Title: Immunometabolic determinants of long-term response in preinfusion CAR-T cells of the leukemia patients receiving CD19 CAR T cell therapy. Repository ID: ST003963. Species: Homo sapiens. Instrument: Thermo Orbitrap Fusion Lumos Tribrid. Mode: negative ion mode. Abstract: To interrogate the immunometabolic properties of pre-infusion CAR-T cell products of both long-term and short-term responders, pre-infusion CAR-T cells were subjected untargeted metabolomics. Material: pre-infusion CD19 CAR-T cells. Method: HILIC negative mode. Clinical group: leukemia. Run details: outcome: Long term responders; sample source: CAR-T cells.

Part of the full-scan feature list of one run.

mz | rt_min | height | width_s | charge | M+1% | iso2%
265.075 | 3.73 | 1.5e5 | 189 | - | - | -
217.012 | 3.73 | 5.0e4 | 190 | - | - | -
178.293 | 3.73 | 4.1e4 | 4 | - | - | -
352.213 | 3.73 | 3.0e4 | 98 | - | - | -
202.057 | 3.75 | 1.4e5 | 2 | - | - | -
241.181 | 3.76 | 3.0e4 | 117 | - | - | -
310.141 | 3.77 | 3.5e4 | 88 | - | - | -
201.685 | 3.78 | 1.1e5 | 7 | - | - | -
97.066 | 3.78 | 5.5e4 | 84 | - | - | -
166.994 | 3.78 | 5.5e4 | 283 | - | - | -
112.989 | 3.79 | 9.7e4 | 23 | - | - | -
288.009 | 3.79 | 8.8e4 | 22 | - | - | -
180.030 | 3.79 | 3.9e4 | 74 | - | - | -
202.474 | 3.80 | 6.9e4 | 7 | - | - | -
229.969 | 3.80 | 4.7e4 | 60 | - | - | -
85.007 | 3.80 | 3.9e4 | 7 | - | - | -
171.078 | 3.81 | 5.3e4 | 173 | - | - | -
104.021 | 3.81 | 4.0e4 | 30 | - | - | -
202.044 | 3.83 | 6.8e4 | 14 | - | - | -
129.056 | 3.84 | 2.9e5 | 128 | - | - | -
299.259 | 3.84 | 3.0e4 | 91 | - | - | -
87.009 | 3.85 | 3.1e5 | 64 | - | - | -
287.979 | 3.85 | 9.0e4 | 32 | - | - | -
197.853 | 3.85 | 3.4e4 | 36 | - | - | -
242.103 | 3.87 | 6.2e4 | 111 | - | - | -
133.051 | 3.88 | 5.5e4 | 131 | - | - | -
215.129 | 3.88 | 3.5e4 | 120 | - | - | -
112.999 | 3.89 | 2.7e5 | 14 | - | - | -
201.352 | 3.89 | 4.6e4 | 6 | - | - | -
178.290 | 3.89 | 3.9e4 | 4 | - | - | -
257.103 | 3.89 | 3.2e4 | 113 | - | - | -
268.130 | 3.90 | 3.2e4 | 116 | - | - | -
202.050 | 3.92 | 5.1e4 | 11 | - | - | -
138.941 | 3.92 | 2.9e4 | 24 | - | - | -
202.061 | 3.94 | 2.1e5 | 24 | - | - | -
94.981 | 3.95 | 2.7e5 | 26 | - | - | -
202.116 | 3.95 | 3.2e4 | 14 | - | - | -
118.918 | 3.96 | 6.7e4 | 43 | - | - | -
201.682 | 3.96 | 6.7e4 | 6 | - | - | -
202.105 | 3.96 | 5.0e4 | 6 | - | - | -
